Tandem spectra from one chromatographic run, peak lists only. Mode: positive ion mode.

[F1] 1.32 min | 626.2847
<pre>
541.0129: 1127
622.0322: 574
623.0318: 9999
624.0329: 3337
</pre>

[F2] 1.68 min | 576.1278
<pre>
174.0230: 4736
192.0329: 4621
210.0438: 2893
218.0122: 9057
236.0235: 9984
254.0333: 9667
272.0436: 1846
309.0905: 1953
327.1016: 4411
345.1129: 2863
397.0698: 9999
398.0725: 2137
415.0814: 9247
416.0843: 1778
</pre>

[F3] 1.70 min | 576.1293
<pre>
174.0228: 3803
192.0328: 5551
210.0435: 3486
218.0126: 8998
228.0532: 1621
236.0228: 9999
254.0335: 9345
309.0907: 1595
327.1020: 4172
345.1121: 1969
397.0710: 8842
398.0753: 1788
415.0814: 7529
416.0851: 1606
</pre>

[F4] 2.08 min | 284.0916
<pre>
91.0546: 9999
97.9916: 2820
124.0069: 3115
142.0165: 3115
151.0472: 2311
152.0309: 1394
160.0273: 1384
169.0583: 1642
185.0231: 2505
188.0381: 1842
203.0329: 1642
259.0745: 4279
270.0718: 1503
277.0841: 2450
</pre>

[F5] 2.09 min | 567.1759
<pre>
192.0329: 484
256.1123: 410
259.0757: 9999
260.0766: 1671
277.0856: 6503
278.0884: 954
295.0930: 418
303.0663: 1315
312.0710: 478
344.1270: 1610
479.1970: 1091
567.1788: 1010
</pre>

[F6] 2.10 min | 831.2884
<pre>
259.0744: 3859
260.0784: 1038
277.0846: 3955
287.1053: 795
309.0813: 5361
344.1306: 2732
345.1263: 808
462.1790: 912
479.1979: 2180
480.2055: 736
523.1852: 2221
567.1763: 9999
568.1794: 3232
569.1765: 993
</pre>

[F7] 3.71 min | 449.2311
<pre>
123.0450: 685
227.1315: 495
276.1590: 9999
277.1621: 1048
329.2092: 426
</pre>

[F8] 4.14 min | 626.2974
<pre>
244.0765: 414
337.2519: 655
412.2852: 536
528.3313: 9999
529.3327: 3498
530.3438: 524
541.0117: 1196
622.0306: 623
623.0335: 9516
624.0348: 3137
</pre>

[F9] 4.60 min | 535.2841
<pre>
199.0209: 575
217.0316: 571
357.2416: 7655
358.2431: 1946
359.2239: 546
359.2538: 1204
360.2613: 411
533.2724: 9999
535.2843: 2278
</pre>

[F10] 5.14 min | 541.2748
<pre>
162.1120: 5200
163.1197: 750
339.1718: 409
541.2731: 9999
</pre>

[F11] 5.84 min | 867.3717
<pre>
453.1676: 9999
454.1713: 2137
455.1683: 1169
</pre>

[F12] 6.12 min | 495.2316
<pre>
120.9883: 444
178.9935: 348
239.0126: 403
495.2344: 9999
</pre>

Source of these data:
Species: Homo sapiens
Acquired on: maXis
Clinical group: pregnant
Material: urine
Treatment: after probiotic supplement
Method: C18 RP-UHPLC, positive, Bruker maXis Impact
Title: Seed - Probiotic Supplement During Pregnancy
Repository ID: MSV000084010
